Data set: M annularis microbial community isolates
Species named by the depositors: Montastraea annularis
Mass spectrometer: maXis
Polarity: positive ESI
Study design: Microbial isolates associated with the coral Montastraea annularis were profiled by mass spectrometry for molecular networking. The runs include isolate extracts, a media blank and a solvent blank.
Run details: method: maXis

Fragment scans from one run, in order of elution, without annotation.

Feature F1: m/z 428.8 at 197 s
# above 50% of base peak
208.1; 218.9; 219.0; 300.9; 301.9; 311.9; 318.9; 322.9; 339.8; 342.9; 345.8; 349.9; 365.9; 366.5; 367.4; 369.5; 374.8; 384.1; 384.9; 390.9; 397.5; 405.5

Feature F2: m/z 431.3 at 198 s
# above 50% of base peak
431.3
# 15-50%
232.9; 354.3; 412.6
# 4-15%
187.5; 188.5; 228.1; 231.8; 281.9; 318.9; 331.2; 333.4; 337.0; 363.3; 365.0; 370.9; 374.1; 378.8; 387.1; 395.9; 400.0; 409.9

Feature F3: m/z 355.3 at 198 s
# above 50% of base peak
355.3
# 15-50%
105.1; 107.1; 167.6; 172.1; 215.2; 243.2; 248.9; 249.9; 255.1; 263.2; 272.9; 286.2; 288.9; 311.2; 312.2; 321.9; 332.1; 335.9; 336.1; 338.9; 346.2

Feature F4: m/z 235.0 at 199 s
# above 50% of base peak
235.0
# 15-50%
143.6; 144.5; 159.5; 173.6; 178.9; 191.6; 195.9; 197.1; 198.9; 200.9; 202.6; 206.9; 207.6; 210.0; 213.0; 213.9; 216.9; 221.9; 225.1; 228.1; 231.9

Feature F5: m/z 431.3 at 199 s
# above 50% of base peak
431.3
# 15-50%
174.0; 228.5; 289.1; 310.9; 312.9; 318.9; 334.9; 358.2; 367.4; 368.1; 368.9; 376.9; 382.1; 386.9; 387.9; 396.2; 396.8; 404.3; 406.4; 414.9; 418.8

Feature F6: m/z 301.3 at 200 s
# above 50% of base peak
240.2; 301.3
# 15-50%
108.7; 112.5; 134.9; 165.3; 176.9; 194.9; 196.0; 212.9; 213.0; 213.0; 230.9; 240.1; 241.2; 249.9; 260.9; 270.5; 272.4; 283.6; 287.2; 290.9

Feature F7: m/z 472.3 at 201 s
# above 50% of base peak
472.3
# 15-50%
197.1; 292.9; 319.9; 331.9; 335.1; 339.0; 344.9; 351.2; 356.8; 360.9; 377.9; 378.9; 386.9; 389.9; 421.8; 442.8; 443.3; 446.8; 455.8; 456.1; 472.4

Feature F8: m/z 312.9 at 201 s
# above 50% of base peak
276.9; 294.9; 312.9
# 15-50%
175.0; 195.9; 214.9; 241.9; 247.1; 248.9; 250.9; 251.9; 254.9; 255.6; 256.5; 258.9; 263.1; 269.9; 270.4; 279.9; 290.9; 296.9; 299.9

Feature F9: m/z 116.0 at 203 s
# above 50% of base peak
114.0

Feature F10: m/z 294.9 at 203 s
# above 50% of base peak
193.9; 214.9; 232.9; 262.9; 293.2; 295.2
# 15-50%
113.1; 210.6; 218.6; 219.9; 233.9; 239.6; 244.9; 253.6; 260.9; 263.9; 270.4; 272.1; 278.9; 279.9; 282.6; 288.9

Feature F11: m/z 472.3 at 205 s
# above 50% of base peak
472.3
# 4-15%
175.2; 190.0; 199.2; 206.8; 263.9; 281.8; 374.9; 381.1; 389.9; 391.5; 391.8; 393.8; 394.9; 411.9; 425.3; 426.4; 446.9; 447.9; 455.3; 456.3; 472.4

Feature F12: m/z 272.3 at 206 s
# above 50% of base peak
272.3
# 15-50%
214.9
# 4-15%
125.7; 149.5; 158.9; 193.1; 203.1; 209.0; 213.1; 221.9; 224.9; 228.9; 230.9; 239.9; 240.3; 243.4; 249.1; 252.2; 261.4; 267.9; 268.9; 269.9

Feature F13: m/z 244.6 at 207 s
# above 50% of base peak
144.6; 192.6; 198.9; 200.6; 209.9; 212.4; 230.9; 231.9; 235.1; 244.9
# 15-50%
98.0; 117.0; 169.4; 172.1; 181.0; 194.9; 203.9; 206.1; 217.0; 221.9; 223.9; 231.8

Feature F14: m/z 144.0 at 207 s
# above 50% of base peak
99.0; 122.0; 124.1; 134.0
# 15-50%
98.0; 102.0; 104.0; 116.9; 125.0; 126.0; 132.0; 142.0
# 4-15%
132.1

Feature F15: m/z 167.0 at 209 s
# above 50% of base peak
126.0; 127.0; 136.5; 145.5; 149.5; 151.0
# 15-50%
107.7; 108.9; 116.0; 120.1; 125.3; 127.1; 131.5; 134.9; 139.0; 144.0; 154.9
# 4-15%
155.8

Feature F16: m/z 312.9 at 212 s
# above 50% of base peak
276.9; 290.9; 294.9
# 15-50%
131.0; 187.9; 214.9; 223.9; 226.4; 252.9; 258.9; 261.9; 267.9; 279.5; 284.7; 288.8; 290.2; 291.0; 293.9; 296.9; 300.9; 312.9; 313.3

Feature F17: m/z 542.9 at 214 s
# above 50% of base peak
267.1; 336.4; 365.9; 389.3; 396.8; 411.9; 429.8; 464.9; 471.3; 480.8; 498.5; 499.0; 507.5; 519.0; 526.8
# 15-50%
335.9; 338.9; 376.8; 418.9; 446.9; 462.3; 481.0

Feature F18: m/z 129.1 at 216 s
# above 50% of base peak
99.0; 99.0; 101.0; 116.9; 129.0

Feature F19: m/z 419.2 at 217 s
# above 50% of base peak
370.9; 419.2
# 15-50%
249.1; 291.9; 309.5; 321.3; 321.9; 329.9; 333.9; 337.3; 341.9; 344.8; 358.4; 359.9; 359.9; 360.8; 365.8; 367.8; 376.8; 377.8; 389.8; 408.9

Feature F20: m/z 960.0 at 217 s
# above 50% of base peak
960.0
# 15-50%
220.9; 331.1; 658.2; 707.0; 710.0; 728.7; 731.0; 758.9; 798.7; 818.1; 818.3; 832.6; 862.7; 881.6; 893.6; 923.6; 960.1
# 4-15%
724.4; 810.9; 832.4; 884.7

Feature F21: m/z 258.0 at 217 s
# above 50% of base peak
234.9
# 15-50%
99.1; 150.3; 158.1; 158.9; 177.4; 185.1; 196.5; 198.9; 200.9; 200.9; 211.9; 214.9; 215.6; 216.9; 223.4; 223.9; 225.6; 228.9; 235.9; 237.7; 258.0

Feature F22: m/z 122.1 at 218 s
# above 50% of base peak
122.1
# 15-50%
107.1; 122.0

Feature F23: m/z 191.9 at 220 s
# above 50% of base peak
132.9; 134.9; 139.9; 168.9; 180.5; 187.5; 190.1; 190.2; 191.9
# 15-50%
121.3; 125.9; 126.0; 134.0; 136.0; 139.0; 152.9; 157.0; 157.5; 167.9; 169.9; 178.5; 182.9

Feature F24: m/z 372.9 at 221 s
# above 50% of base peak
354.9
# 15-50%
160.5; 178.8; 222.9; 243.9; 247.4; 270.0; 298.9; 299.9; 302.9; 311.9; 312.9; 318.9; 322.9; 324.4; 324.9; 328.9; 336.9; 352.9; 353.2; 356.9; 362.9

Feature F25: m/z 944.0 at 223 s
# above 50% of base peak
944.0
# 15-50%
554.2; 557.8; 644.8; 655.8; 668.7; 737.7; 747.1; 768.8; 772.6; 783.1; 801.7; 864.1; 868.0; 881.6; 909.6
# 4-15%
530.6; 830.6; 852.9; 882.6; 911.7

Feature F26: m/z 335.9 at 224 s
# above 50% of base peak
237.4; 258.9; 276.9; 278.9; 294.9; 312.9; 317.9
# 15-50%
113.4; 116.5; 200.1; 222.9; 242.9; 254.1; 254.9; 260.9; 289.9; 299.9; 300.9; 313.2; 315.4; 322.0; 330.2

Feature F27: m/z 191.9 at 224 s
# above 50% of base peak
146.0; 171.0; 178.0; 188.9
# 15-50%
106.1; 122.0; 132.0; 134.9; 145.0; 149.6; 153.0; 155.5; 167.0; 176.0; 177.9; 184.0; 188.3; 190.1; 191.9
# 4-15%
185.0

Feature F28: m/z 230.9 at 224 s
# above 50% of base peak
157.9; 182.9; 198.0; 208.0; 229.1; 230.9
# 15-50%
142.0; 147.4; 158.9; 172.9; 173.9; 177.6; 186.9; 187.9; 201.0; 207.0; 208.4; 209.0; 210.0; 212.9; 216.9; 229.1

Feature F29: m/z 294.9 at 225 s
# above 50% of base peak
128.9; 159.0; 186.9; 223.9; 224.9; 232.9; 234.0; 234.9; 243.9; 258.0; 258.9; 259.0; 259.4; 260.9; 262.9; 265.9; 270.9; 276.0; 276.9; 281.4; 281.6; 294.9

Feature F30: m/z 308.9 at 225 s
# above 50% of base peak
178.7; 211.0; 219.9; 242.9; 249.4; 260.9; 268.5; 272.4; 277.9; 279.1; 286.9; 290.9; 296.9; 306.5; 307.2
# 15-50%
163.2; 240.9; 250.9; 267.9; 268.9; 275.7; 309.1

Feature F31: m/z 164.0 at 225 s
# above 50% of base peak
98.0; 116.1; 125.0; 126.0; 134.0; 134.0; 135.0; 139.5; 143.5; 153.0
# 15-50%
122.3; 134.9; 135.1; 140.6; 143.0; 144.0; 146.0; 148.0; 155.0
# 4-15%
130.2; 152.4

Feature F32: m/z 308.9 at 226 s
# above 50% of base peak
251.9; 258.9; 262.4; 263.9; 268.9; 269.9; 286.9; 287.9
# 15-50%
176.1; 245.9; 250.9; 259.4; 267.9; 270.4; 272.9; 278.9; 281.9; 283.9; 290.9; 293.9; 295.9; 299.9

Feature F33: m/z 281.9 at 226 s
# above 50% of base peak
191.1; 219.9; 229.4; 241.0; 242.9; 256.4; 263.9
# 15-50%
120.9; 144.0; 167.2; 177.4; 194.4; 194.9; 199.0; 209.0; 223.4; 241.9; 260.9; 268.4; 273.4; 279.4; 280.2

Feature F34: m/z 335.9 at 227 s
# above 50% of base peak
276.9; 299.9; 312.9
# 15-50%
233.9; 254.9; 258.9; 260.9; 267.1; 269.9; 270.4; 284.6; 290.9; 291.9; 293.4; 294.9; 303.6; 305.6; 309.2; 312.9; 317.9; 329.9; 335.9

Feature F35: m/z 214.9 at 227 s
# above 50% of base peak
117.0; 135.9; 151.9; 164.9; 173.1; 173.9; 182.9; 187.5; 193.9; 195.9; 198.0; 203.0
# 15-50%
118.9; 133.9; 173.5; 183.0; 183.5; 194.9; 198.6; 199.2; 200.9; 204.6

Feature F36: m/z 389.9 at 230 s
# above 50% of base peak
193.1; 256.9; 277.9; 292.9; 295.8; 306.3; 314.4; 334.7; 336.9; 350.9; 355.9; 364.9; 365.5
# 15-50%
206.4; 212.9; 282.9; 284.9; 311.5; 321.9; 326.3; 360.9; 365.1

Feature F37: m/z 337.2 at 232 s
# above 50% of base peak
276.9; 294.9; 312.9; 317.9; 337.2
# 15-50%
186.5; 253.7; 258.9; 276.9; 277.9; 278.9; 289.9; 295.9; 296.9; 298.9; 299.9; 308.9; 309.0; 313.9; 315.9; 320.9; 337.1

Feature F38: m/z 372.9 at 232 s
# above 50% of base peak
354.9
# 15-50%
113.1; 269.3; 270.3; 275.9; 286.9; 289.4; 296.9; 297.3; 304.9; 314.6; 320.9; 324.9; 329.9; 331.9; 339.9; 344.4; 352.9; 359.9; 362.9; 367.2; 372.9

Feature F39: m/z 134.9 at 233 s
# above 50% of base peak
96.0; 98.0; 100.8; 101.7; 116.9; 117.9; 124.9; 125.0
# 15-50%
98.0; 106.1; 112.0; 116.0; 116.5; 120.9; 125.5; 125.8; 126.0; 134.7; 134.9; 135.0
# 4-15%
114.5

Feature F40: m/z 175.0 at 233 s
# above 50% of base peak
157.0; 158.0; 175.0
# 15-50%
98.0; 107.0; 113.9; 116.9; 125.0; 128.1; 134.0; 134.9; 135.0; 138.0; 139.0; 143.0; 145.9; 146.5; 159.0; 159.5; 163.0; 165.0; 167.0

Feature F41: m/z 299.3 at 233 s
# above 50% of base peak
268.3; 299.3
# 15-50%
137.3; 147.1; 170.5; 176.9; 194.9; 203.0; 214.9; 216.9; 222.1; 232.9; 241.9; 249.0; 251.0; 257.2; 258.9; 259.1; 267.9; 269.3; 276.3; 285.6

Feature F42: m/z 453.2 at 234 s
# above 50% of base peak
453.2
# 4-15%
157.0; 217.0; 272.5; 327.5; 327.9; 338.9; 355.9; 358.8; 366.9; 371.8; 377.1; 380.4; 393.8; 402.3; 410.9; 414.9; 426.8; 427.4; 436.0; 450.9; 453.1

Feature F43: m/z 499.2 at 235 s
# above 50% of base peak
437.2; 499.2
# 15-50%
141.0; 143.0; 219.1; 233.8; 248.6; 265.1; 347.1; 390.4; 401.4; 417.8; 436.8; 445.2; 449.8; 450.8; 452.5; 454.1; 457.8; 458.8; 465.5; 487.8

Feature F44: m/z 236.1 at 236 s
# above 50% of base peak
134.9; 135.1; 160.0; 169.1; 173.9; 178.6; 194.9; 198.9; 199.9; 200.9; 205.5; 211.0; 212.0; 213.5; 214.1; 216.9; 221.4; 222.4; 232.9; 235.9; 236.1
# 15-50%
164.9

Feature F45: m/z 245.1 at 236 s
# above 50% of base peak
169.1; 227.1; 236.6
# 15-50%
114.0; 149.0; 162.1; 163.1; 178.6; 189.1; 191.6; 200.6; 203.7; 204.9; 210.2; 212.9; 219.1; 227.6; 229.1; 236.1; 241.5; 243.1; 245.1

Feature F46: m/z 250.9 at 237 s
# above 50% of base peak
216.9; 235.0
# 15-50%
135.1; 146.9; 183.9; 195.4; 198.9; 199.0; 200.9; 203.0; 209.9; 211.4; 212.9; 214.9; 215.1; 219.9; 221.9; 232.9; 235.9; 239.9; 240.4; 250.9

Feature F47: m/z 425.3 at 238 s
# above 50% of base peak
425.3
# 15-50%
215.1; 255.4; 266.6; 288.9; 296.2; 318.9; 319.8; 319.9; 320.8; 326.9; 329.4; 356.4; 361.9; 365.4; 365.9; 366.9; 372.8; 377.8; 386.9; 394.0; 400.5

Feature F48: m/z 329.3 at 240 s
# above 50% of base peak
268.3; 269.3
# 15-50%
179.0; 191.9; 205.0; 234.9; 240.9; 256.9; 274.9; 274.9; 276.9; 279.4; 286.2; 290.9; 295.1; 298.1; 298.9; 299.9; 305.9; 322.0; 325.4; 329.3

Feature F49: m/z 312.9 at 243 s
# above 50% of base peak
294.9
# 15-50%
123.1; 135.9; 214.9; 222.9; 224.4; 225.4; 230.9; 233.9; 244.1; 259.9; 263.9; 264.4; 267.6; 269.9; 276.9; 288.9; 299.9; 309.4; 311.3; 311.4; 312.9

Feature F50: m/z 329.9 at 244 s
# above 50% of base peak
183.9; 220.9; 227.9; 251.9; 261.4; 263.9; 264.9; 269.6; 280.4; 281.9; 287.0; 288.9; 299.9; 300.4; 308.9; 320.4
# 15-50%
213.9; 218.1; 273.4; 289.9; 308.4; 312.9

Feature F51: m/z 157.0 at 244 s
# above 50% of base peak
98.0; 117.0; 134.0
# 15-50%
107.0; 107.0; 107.5; 114.0; 116.0; 118.9; 125.0; 125.0; 126.0; 128.3; 134.9; 143.0; 152.9; 157.1
# 4-15%
114.0; 141.0; 142.1; 143.5; 154.9

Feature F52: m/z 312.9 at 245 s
# above 50% of base peak
276.9; 278.9; 294.9
# 15-50%
130.2; 177.4; 232.2; 236.9; 247.9; 250.9; 253.9; 258.9; 267.0; 275.9; 277.9; 279.9; 292.9; 293.0; 294.2; 296.9; 303.2; 312.9; 313.2

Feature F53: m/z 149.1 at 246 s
# above 50% of base peak
107.0; 120.5; 130.0; 134.0; 136.0; 149.1
# 15-50%
109.0; 116.9; 128.0; 134.9; 135.5; 139.0

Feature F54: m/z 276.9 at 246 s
# above 50% of base peak
235.0
# 15-50%
153.0; 180.9; 198.9; 199.0; 200.9; 216.9; 236.0; 258.0; 260.9; 275.0
# 4-15%
130.2; 152.8; 177.9; 196.4; 202.5; 212.9; 229.1; 231.9; 233.9; 255.9; 273.9

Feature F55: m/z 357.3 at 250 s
# above 50% of base peak
105.1; 138.5; 257.4; 260.9; 260.9; 261.2; 272.9; 297.0; 299.9; 307.9; 318.9; 321.3; 326.9; 327.9; 329.9; 357.3
# 15-50%
273.4; 275.2; 313.9; 316.7; 325.9; 339.9

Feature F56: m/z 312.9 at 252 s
# above 50% of base peak
276.9; 294.9; 312.9
# 15-50%
140.0; 140.9; 206.9; 215.9; 222.9; 223.2; 229.4; 242.9; 254.2; 260.9; 261.1; 261.9; 263.4; 267.2; 269.9; 272.9; 272.9; 281.4; 281.9

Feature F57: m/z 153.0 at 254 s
# above 50% of base peak
116.9; 153.0
# 15-50%
110.0; 113.9; 114.3; 134.9

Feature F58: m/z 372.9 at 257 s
# above 50% of base peak
329.9; 354.9; 372.9
# 15-50%
253.9; 262.8; 275.9; 284.5; 296.9; 301.9; 302.9; 304.8; 309.9; 328.4; 331.2; 332.9; 335.9; 350.2; 352.9; 352.9; 356.9; 359.9; 373.0

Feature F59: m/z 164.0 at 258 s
# above 50% of base peak
116.3; 134.0; 135.0; 143.0
# 15-50%
116.0; 126.0; 126.7; 134.5; 144.0; 152.0; 156.5; 156.9; 162.0; 164.1

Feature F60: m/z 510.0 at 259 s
# above 50% of base peak
141.4; 304.9; 421.1; 442.4; 446.9; 454.8; 462.3; 467.0; 470.2
# 15-50%
366.9; 374.3; 410.8; 433.8; 442.5; 443.2; 444.3; 446.8; 453.8; 464.8; 490.8; 492.8; 507.1

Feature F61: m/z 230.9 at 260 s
# above 50% of base peak
166.6; 177.6; 185.0; 191.9; 194.9; 200.9; 205.9; 206.9; 208.9; 209.9; 211.7; 218.9; 221.1; 222.3; 229.1
# 15-50%
165.4; 168.0; 182.0; 186.6; 186.8; 195.6; 227.0

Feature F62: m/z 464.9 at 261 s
# above 50% of base peak
299.4; 368.9; 382.5; 407.9; 446.9
# 15-50%
199.6; 285.9; 290.9; 310.9; 348.4; 359.3; 366.9; 374.8; 389.9; 396.8; 398.9; 406.9; 408.9; 416.1; 420.8; 423.4; 463.3

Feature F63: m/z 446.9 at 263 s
# above 50% of base peak
186.8; 252.9; 263.4; 271.9; 335.8; 357.9; 390.8
# 15-50%
272.6; 278.3; 291.8; 296.4; 321.0; 338.9; 345.9; 359.9; 367.9; 376.8; 385.0; 392.9; 399.3; 432.9; 434.8
